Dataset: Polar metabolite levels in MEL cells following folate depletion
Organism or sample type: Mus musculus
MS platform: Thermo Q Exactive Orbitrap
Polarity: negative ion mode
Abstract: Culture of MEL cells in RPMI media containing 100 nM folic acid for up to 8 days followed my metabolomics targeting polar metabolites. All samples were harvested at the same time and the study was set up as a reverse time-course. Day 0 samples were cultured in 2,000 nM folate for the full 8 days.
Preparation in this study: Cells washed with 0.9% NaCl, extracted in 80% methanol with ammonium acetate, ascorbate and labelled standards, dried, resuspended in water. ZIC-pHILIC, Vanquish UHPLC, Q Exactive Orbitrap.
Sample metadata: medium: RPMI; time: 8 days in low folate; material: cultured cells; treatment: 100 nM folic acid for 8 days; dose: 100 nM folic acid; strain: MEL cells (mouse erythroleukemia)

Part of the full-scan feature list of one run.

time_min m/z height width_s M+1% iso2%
10.02 267.073 1.2e6 16 - -
10.02 278.999 1.1e6 32 - -
10.02 315.097 6.8e5 11 - -
10.02 491.130 5.5e5 11 - -
10.06 132.031 1.0e8 11 4 1
10.06 375.039 4.3e6 30 15 5
10.06 368.057 2.5e6 57 - -
10.06 137.041 2.2e6 14 - -
10.06 308.063 1.7e6 11 - -
10.06 154.013 1.6e6 14 - -
10.06 330.045 1.3e6 14 - -
10.06 89.025 1.1e6 57 - -
10.06 88.041 1.1e6 14 - -
10.06 114.020 8.6e5 14 - -
10.06 287.050 5.9e5 9 - -
10.10 135.030 3.3e6 41 - -
10.14 426.024 8.3e6 14 12 4
10.14 385.064 4.3e6 62 - -
10.14 393.049 1.5e6 34 17 -
10.14 229.012 8.0e5 11 - -
10.14 346.057 8.0e5 21 13 -
10.18 367.053 1.8e7 57 - -
10.18 100.986 8.1e5 16 - -
10.18 513.089 7.4e5 10 13 -
10.18 487.101 6.4e5 11 - -
10.21 337.057 7.2e6 14 9 3
10.21 386.067 6.2e5 55 - -
10.21 123.902 5.7e5 76 - -
10.25 313.045 1.1e6 14 - -
10.29 606.076 2.1e7 16 20 5
10.33 302.534 6.7e6 16 19 -
10.33 117.020 4.4e6 14 5 -
10.33 345.024 2.0e6 11 10 5
10.33 613.144 1.6e6 16 30 7
10.33 628.060 5.8e5 16 28 -
10.37 168.991 1.8e6 14 - -
10.37 361.019 9.1e5 11 10 -
10.40 258.039 3.3e6 14 9 -
10.56 191.020 2.7e7 55 7 -
10.56 209.031 4.2e6 60 6 -
10.56 87.009 2.3e6 25 5 -
10.56 347.041 1.5e6 14 12 -
10.56 100.986 1.0e6 9 - -
10.56 239.017 9.0e5 14 - -
10.56 130.023 6.6e5 46 16 -
10.60 147.030 1.6e7 37 6 1
10.60 145.015 4.6e6 14 5 -
10.60 101.025 2.0e6 18 6 -
10.60 111.009 1.9e6 16 7 -
10.60 99.009 1.2e6 25 6 -
10.60 401.059 1.1e6 23 16 -
10.60 84.009 6.7e5 92 - -
10.63 383.048 1.9e6 23 15 -
10.67 96.970 5.1e6 7 - -
10.67 229.012 1.3e6 18 5 -
10.71 135.030 4.5e6 37 - -
10.71 409.044 2.0e6 21 13 4
10.71 391.034 1.9e6 48 13 3
10.71 427.055 6.3e5 14 15 -
10.75 288.997 1.4e6 12 7 -
10.75 407.029 9.8e5 16 15 -
10.75 425.039 8.1e5 14 - -
10.75 103.004 5.5e5 14 - -
10.79 194.947 5.6e6 14 - -
10.79 176.936 2.8e6 12 - -
10.79 78.959 1.9e6 12 - -
10.79 292.924 7.1e5 12 - -
10.79 174.947 6.3e5 18 - -
10.79 480.983 6.1e5 12 - -
10.79 314.906 5.6e5 14 - -
10.83 333.060 2.6e6 12 12 3
10.83 357.001 8.0e5 18 7 -
10.83 216.929 6.6e5 14 - -
10.90 133.015 1.2e8 16 4 1
10.90 115.004 8.4e6 14 4 1
10.90 275.022 4.9e6 9 8 -
10.90 349.023 1.4e6 12 13 5
10.90 333.028 1.2e6 16 13 -
10.90 274.026 1.2e6 9 - -
10.90 309.047 1.1e6 16 16 -
10.90 351.039 1.0e6 16 9 -
10.90 89.025 8.7e5 102 - -
10.94 259.023 5.0e6 23 7 3
10.94 317.033 2.4e6 12 11 5
10.94 316.037 5.6e5 14 - -
10.98 179.057 8.0e6 14 6 -
10.98 289.034 2.1e6 16 7 -
10.98 128.036 1.1e6 9 - -
10.98 100.986 8.5e5 23 - -
11.02 94.981 6.6e6 32 - -
11.02 90.972 1.2e6 11 - -
11.02 236.989 6.1e5 11 - -
11.06 625.938 5.8e5 16 32 23
11.09 505.989 8.2e7 14 11 3
11.09 426.023 1.4e7 16 11 2
11.09 263.476 1.0e7 14 25 -
11.09 527.958 1.0e7 14 25 16
11.09 285.050 7.9e6 16 8 2
11.09 516.974 3.6e6 10 41 -
11.09 78.959 2.4e6 23 - -
11.09 543.936 2.0e6 14 14 -
11.09 264.474 1.5e6 14 - -
11.09 271.465 1.3e6 14 - -
11.09 252.491 1.1e6 14 - -
11.09 524.963 1.0e6 11 8 -
11.09 100.986 8.1e5 9 - -
11.09 346.057 7.5e5 23 11 -
11.09 134.048 6.4e5 16 - -
11.13 184.002 2.9e6 14 4 -
11.17 565.050 1.3e7 16 17 4
11.17 402.996 1.8e6 16 11 -
11.17 128.036 1.1e6 16 - -
11.21 282.021 1.9e6 14 6 -
11.21 308.979 1.4e6 14 5 -
11.25 135.030 4.0e7 25 4 1
11.25 207.015 1.4e7 21 6 2
11.25 742.073 7.1e5 14 22 -
11.25 289.116 5.9e5 12 12 -
11.25 415.038 5.5e5 14 - -
11.29 423.024 6.8e6 14 14 3
11.29 422.027 1.7e6 14 - -
11.29 391.034 1.4e6 21 14 3
11.29 173.010 1.1e6 39 8 -
11.29 189.052 1.0e6 16 - -
11.29 407.029 5.5e5 19 14 -
11.32 393.009 1.1e6 21 10 -
11.40 94.981 6.6e6 16 - -
11.44 259.023 1.2e7 14 7 2
11.44 425.082 2.1e6 14 14 8
11.44 362.998 8.2e5 14 12 -
11.44 429.089 6.6e5 14 13 11
11.48 184.986 5.2e6 16 3 2
11.48 154.976 1.6e6 12 - -
11.48 373.102 8.9e5 14 13 -
11.60 367.053 1.7e6 35 - -
11.75 313.005 1.5e6 30 5 4
11.79 465.984 3.9e6 16 11 3
11.79 209.031 1.5e6 35 - -
11.79 243.473 1.1e6 16 19 -
11.79 100.986 9.6e5 56 - -
11.83 165.041 1.2e6 35 - -
11.83 84.009 7.2e5 56 - -
11.83 386.017 6.0e5 16 10 -
11.87 166.976 3.6e6 14 3 9
11.87 343.008 8.1e5 14 10 3
11.87 244.953 6.9e5 14 - -
11.87 78.959 5.6e5 14 - -
11.91 611.149 1.4e7 14 24 10
11.91 305.070 6.4e6 14 25 -
11.91 614.152 1.3e6 14 23 10
11.91 633.131 7.9e5 14 25 10
11.91 306.571 6.5e5 14 - -
11.95 88.988 1.3e6 7 - -
11.98 588.078 6.4e5 14 21 4
12.02 265.021 1.2e6 14 8 -
12.02 210.973 9.9e5 12 - -
12.06 88.988 5.5e6 12 2 1
12.06 288.950 9.3e5 12 - -
12.06 205.000 9.0e5 23 7 -
12.14 251.962 3.9e6 16 19 -
12.14 504.931 3.4e6 13 26 17
12.14 323.030 8.9e5 14 10 -
12.14 493.947 7.3e5 12 40 -
12.14 496.990 7.0e5 16 - -
12.14 252.960 5.6e5 14 - -
12.18 482.963 3.0e7 14 10 3
12.18 94.981 5.4e6 14 - -
12.18 402.996 3.4e6 14 11 3
12.18 272.993 8.2e5 14 7 -
12.18 78.959 8.2e5 19 - -
12.18 442.019 7.9e5 16 13 -
12.18 520.909 7.4e5 14 12 -
12.22 338.990 7.9e6 19 8 3
12.22 290.968 9.9e5 16 6 -
12.22 168.991 9.5e5 16 - -
12.22 415.957 8.8e5 16 8 -
12.26 96.960 5.2e6 14 - -
12.26 194.928 5.0e6 12 - -
12.26 129.020 3.4e6 16 7 -
12.26 288.988 1.4e6 14 5 5
12.29 191.020 8.7e7 28 7 1
12.29 173.010 7.0e6 16 6 1
12.29 111.009 3.7e6 28 6 -
12.29 212.990 5.5e5 14 12 13
12.33 94.981 5.8e6 14 - -
12.33 294.994 3.6e6 23 5 4
12.33 293.998 9.2e5 23 - -
12.41 372.972 1.4e6 26 13 5
12.45 481.979 8.3e6 16 10 4
12.45 251.470 2.0e6 16 21 -
12.45 503.948 6.2e5 15 34 -
12.45 604.072 5.6e5 16 20 6
12.49 402.012 1.0e6 19 11 2
12.57 94.981 5.3e6 14 - -
12.57 84.009 6.2e5 9 4 -
12.65 100.986 8.4e5 19 - -
12.65 128.036 8.3e5 12 - -
12.76 388.946 9.8e5 29 5 -
12.84 173.010 4.5e6 19 7 1
12.84 129.020 3.3e6 23 - -
